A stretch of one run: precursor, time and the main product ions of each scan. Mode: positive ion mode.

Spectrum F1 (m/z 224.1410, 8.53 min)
# m/z,I(rel)
58.0652,4
79.0539,6
93.0703,29
99.9675,3
100.1147,3
121.0652,23
122.0690,2
137.9616,3
165.0551,100
166.0586,9

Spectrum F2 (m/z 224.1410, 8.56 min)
# m/z,I(rel)
79.0550,9
91.0529,5
93.0710,36
94.0713,4
100.1134,5
101.9521,4
121.0663,37
122.0697,3
147.0801,6
148.0826,2
165.0556,100
166.0476,3
166.0565,7
166.0684,2
207.0291,3

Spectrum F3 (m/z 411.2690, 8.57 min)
# m/z,I(rel)
371.1633,100
372.1663,25
373.1396,3
373.1654,9

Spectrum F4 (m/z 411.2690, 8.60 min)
# m/z,I(rel)
268.2136,2
301.1436,2
371.1633,100
372.1642,25
373.1623,6

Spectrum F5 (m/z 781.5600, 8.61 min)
# m/z,I(rel)
184.0735,100
185.0779,5
371.1610,9

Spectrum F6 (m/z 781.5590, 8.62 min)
# m/z,I(rel)
81.0595,3
184.0742,100
185.0775,10
213.7764,2
371.1626,6
767.4781,2

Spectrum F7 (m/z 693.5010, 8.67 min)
# m/z,I(rel)
252.9565,23
371.1627,100

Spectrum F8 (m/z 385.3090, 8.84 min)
# m/z,I(rel)
60.0427,9
91.0561,8
95.0862,9
105.0719,100
135.1146,7
173.1420,9
296.3322,15
297.3407,8
324.3148,23
324.3339,13
325.3178,10
338.3779,14
350.3828,7
367.2799,7
368.3869,80
369.3891,25
369.4077,9
377.9003,7

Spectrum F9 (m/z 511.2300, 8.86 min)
# m/z,I(rel)
339.2891,100
371.1582,60
372.1625,27
391.1493,34
469.3349,27

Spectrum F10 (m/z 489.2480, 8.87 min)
# m/z,I(rel)
105.0703,100
106.0730,12
111.0460,4
119.0506,16
142.9491,3
229.0837,2
247.0978,2
249.1113,3
364.3568,12
365.1480,6
365.3617,2
371.1596,7
372.1652,2
383.1497,3
417.3093,2

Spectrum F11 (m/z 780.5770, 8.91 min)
# m/z,I(rel)
162.1228,2
184.0741,100
185.0768,7
186.0751,3
313.2811,2
371.1633,3

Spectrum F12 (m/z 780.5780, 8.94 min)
# m/z,I(rel)
184.0737,100
185.0776,7
554.3752,2

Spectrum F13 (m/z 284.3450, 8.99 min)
# m/z,I(rel)
240.2346,100

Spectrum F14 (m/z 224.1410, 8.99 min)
# m/z,I(rel)
60.0822,3
79.0551,6
91.0550,4
93.0694,30
94.0743,2
95.0852,3
100.1116,5
101.9502,2
119.0472,2
121.0652,27
122.0697,3
125.0949,3
165.0553,100
166.0588,7
207.0297,3

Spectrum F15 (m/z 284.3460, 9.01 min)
# m/z,I(rel)
95.0843,66
121.1028,80
240.2359,100

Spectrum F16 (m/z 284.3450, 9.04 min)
# m/z,I(rel)
109.1001,39
240.2312,100
242.2474,46

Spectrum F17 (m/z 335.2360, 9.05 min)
# m/z,I(rel)
50.0174,20
71.0855,33
81.0713,19
83.0877,21
95.0878,21
97.1003,23
113.0715,29
140.1455,23
163.1449,28
164.9299,22
177.0934,27
177.1685,18
195.0986,63
240.2399,19
252.8837,100
254.8703,18
256.2641,40
281.0511,35
321.1681,28
321.3133,20

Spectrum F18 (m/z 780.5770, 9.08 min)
# m/z,I(rel)
184.0736,100
185.0745,6

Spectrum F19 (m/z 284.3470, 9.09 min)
# m/z,I(rel)
240.2299,100
268.9803,64

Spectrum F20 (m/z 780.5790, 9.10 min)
# m/z,I(rel)
184.0734,100
185.0764,5
441.2978,5

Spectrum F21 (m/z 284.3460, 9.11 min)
# m/z,I(rel)
240.2298,100
268.9666,75

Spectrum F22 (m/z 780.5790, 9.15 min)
# m/z,I(rel)
184.0737,100
185.0768,6
447.1567,3
585.4414,2

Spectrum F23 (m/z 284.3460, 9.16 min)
# m/z,I(rel)
200.2011,38
201.2046,100
268.9833,26

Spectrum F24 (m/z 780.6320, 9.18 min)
# m/z,I(rel)
184.0732,100
185.0761,4

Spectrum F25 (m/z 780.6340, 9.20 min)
# m/z,I(rel)
184.0737,100
185.0749,6
372.1027,2
373.0971,3

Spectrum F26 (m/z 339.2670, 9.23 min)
# m/z,I(rel)
69.0697,17
71.0843,10
81.0688,24
83.0886,11
85.0632,15
95.0873,12
97.1010,25
109.1015,11
121.1007,11
135.1162,21
139.0007,11
156.1347,9
240.2314,100
246.1913,10
256.2648,28
260.2449,10
281.0437,11
296.2903,32
296.3395,10
298.2716,25
301.0734,30
322.3068,15

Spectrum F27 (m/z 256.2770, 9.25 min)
# m/z,I(rel)
50.0668,26
62.0610,16
74.0548,14
78.0381,15
81.9096,14
88.0751,100
89.0786,13
97.1013,21
102.0866,13
102.0935,60
125.0957,15
149.0940,13
159.1123,16
161.1306,16
240.2679,24

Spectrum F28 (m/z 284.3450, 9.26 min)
# m/z,I(rel)
164.9328,64
240.2286,58
268.9795,100

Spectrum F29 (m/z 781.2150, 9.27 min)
# m/z,I(rel)
184.0737,100
185.0759,4
779.5833,2

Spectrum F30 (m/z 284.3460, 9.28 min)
# m/z,I(rel)
164.9299,57
240.2356,79
268.9785,100

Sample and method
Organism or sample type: Camellia sinensis
Study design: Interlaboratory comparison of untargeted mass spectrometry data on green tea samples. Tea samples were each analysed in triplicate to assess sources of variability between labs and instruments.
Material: green tea
Data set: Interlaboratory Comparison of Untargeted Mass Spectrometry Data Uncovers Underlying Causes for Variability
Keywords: natural products, green tea, comparison
Accession: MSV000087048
